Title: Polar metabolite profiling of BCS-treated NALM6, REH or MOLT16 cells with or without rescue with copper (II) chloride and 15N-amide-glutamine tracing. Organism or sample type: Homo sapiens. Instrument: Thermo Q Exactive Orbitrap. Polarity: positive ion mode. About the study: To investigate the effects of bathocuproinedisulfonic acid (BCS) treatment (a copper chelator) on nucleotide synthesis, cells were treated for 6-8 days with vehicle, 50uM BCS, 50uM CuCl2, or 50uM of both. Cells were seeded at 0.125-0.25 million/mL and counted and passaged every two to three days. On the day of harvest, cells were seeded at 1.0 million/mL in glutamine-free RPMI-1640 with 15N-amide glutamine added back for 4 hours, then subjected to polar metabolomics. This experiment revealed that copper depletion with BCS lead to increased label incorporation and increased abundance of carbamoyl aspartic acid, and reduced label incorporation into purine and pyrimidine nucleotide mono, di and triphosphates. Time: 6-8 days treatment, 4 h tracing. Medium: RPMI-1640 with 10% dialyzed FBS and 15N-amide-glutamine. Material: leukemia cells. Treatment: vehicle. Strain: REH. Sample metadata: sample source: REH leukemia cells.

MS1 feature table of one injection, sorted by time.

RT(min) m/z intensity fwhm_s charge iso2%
10.32 153.066 2.0e5 45 - -
10.32 181.061 1.6e5 23 - -
10.32 406.096 1.5e5 26 - -
10.32 256.030 1.4e5 10 - -
10.35 428.082 9.5e5 15 - -
10.35 221.077 8.4e5 45 - -
10.35 156.029 8.3e5 17 - -
10.35 128.034 7.5e5 25 - -
10.35 157.013 5.1e5 15 - -
10.35 360.112 5.1e5 16 - -
10.35 215.066 4.5e5 16 - -
10.35 757.082 3.6e5 15 - -
10.35 254.087 3.3e5 23 - -
10.35 175.024 3.2e5 13 - -
10.35 379.097 3.1e5 23 - -
10.35 405.113 3.1e5 23 - -
10.35 410.072 3.1e5 16 - -
10.35 286.055 2.9e5 26 - -
10.35 577.089 2.8e5 9 - -
10.35 211.045 2.5e5 12 - -
10.35 299.086 2.4e5 19 - -
10.35 408.112 2.3e5 25 - -
10.35 113.023 2.2e5 19 - -
10.35 126.019 2.2e5 17 - -
10.35 349.134 2.1e5 13 - -
10.35 427.086 2.1e5 12 - -
10.35 144.029 2.0e5 28 - -
10.35 263.076 1.9e5 47 - -
10.35 233.065 1.9e5 10 - -
10.35 272.076 1.8e5 29 - -
10.35 396.112 1.7e5 31 - -
10.35 461.103 1.7e5 25 - -
10.35 433.330 1.6e5 48 - -
10.35 240.050 1.5e5 25 - -
10.35 103.058 1.4e5 33 - -
10.35 130.055 1.3e5 13 - -
10.37 264.071 6.6e5 43 - -
10.37 235.092 4.0e5 20 - -
10.37 236.124 3.9e5 17 - -
10.37 433.038 3.8e5 15 - -
10.37 177.066 3.6e5 17 - -
10.37 155.045 3.5e5 23 - -
10.37 289.066 3.4e5 13 - -
10.37 197.045 2.9e5 19 - -
10.37 386.118 2.7e5 22 - -
10.37 188.055 2.6e5 28 - -
10.37 380.098 1.8e5 38 - -
10.37 312.091 1.8e5 35 - -
10.37 436.107 1.7e5 35 - -
10.37 118.050 1.7e5 23 - -
10.37 167.045 1.5e5 12 - -
10.37 414.059 1.2e5 9 - -
10.39 304.065 9.8e5 25 - -
10.39 324.091 9.5e5 22 1 -
10.39 338.118 8.1e5 23 - -
10.39 351.102 7.9e5 22 - -
10.39 146.045 6.6e5 22 - -
10.39 248.123 6.6e5 25 - -
10.39 446.093 6.1e5 10 - -
10.39 234.060 5.9e5 16 - -
10.39 236.076 5.8e5 32 - -
10.39 209.077 5.8e5 23 - -
10.39 258.060 5.5e5 22 - -
10.39 260.076 5.3e5 45 - -
10.39 132.029 5.1e5 13 - -
10.39 365.067 5.0e5 23 - -
10.39 215.016 4.3e5 15 - -
10.39 451.049 3.8e5 13 - -
10.39 433.108 3.5e5 22 - -
10.39 274.055 3.2e5 19 - -
10.39 239.139 3.1e5 533 - -
10.39 218.066 2.6e5 31 - -
10.39 409.107 2.5e5 20 - -
10.39 277.066 2.3e5 16 - -
10.39 323.059 2.3e5 23 - -
10.39 380.081 2.0e5 6 - -
10.39 275.075 1.9e5 26 - -
10.39 380.117 1.9e5 20 - -
10.39 462.054 1.9e5 10 - -
10.39 419.092 1.8e5 25 - -
10.39 310.123 1.7e5 10 - -
10.39 227.066 1.7e5 20 - -
10.39 423.124 1.7e5 91 - -
10.39 214.034 1.6e5 22 - -
10.39 644.101 1.4e5 15 - -
10.39 229.022 1.4e5 6 - -
10.39 190.108 1.3e5 106 - -
10.39 267.060 1.3e5 7 - -
10.39 367.016 1.2e5 6 - -
10.42 407.042 8.5e5 6 - -
10.42 251.087 8.5e5 6 - -
10.42 308.097 8.1e5 31 - -
10.42 203.067 8.1e5 26 - -
10.42 285.071 7.1e5 15 - -
10.42 112.039 6.4e5 25 - -
10.42 344.057 5.5e5 20 - -
10.42 248.076 5.3e5 26 - -
10.42 195.077 4.0e5 16 - -
10.42 185.056 3.4e5 28 - -
10.42 232.042 3.3e5 43 - -
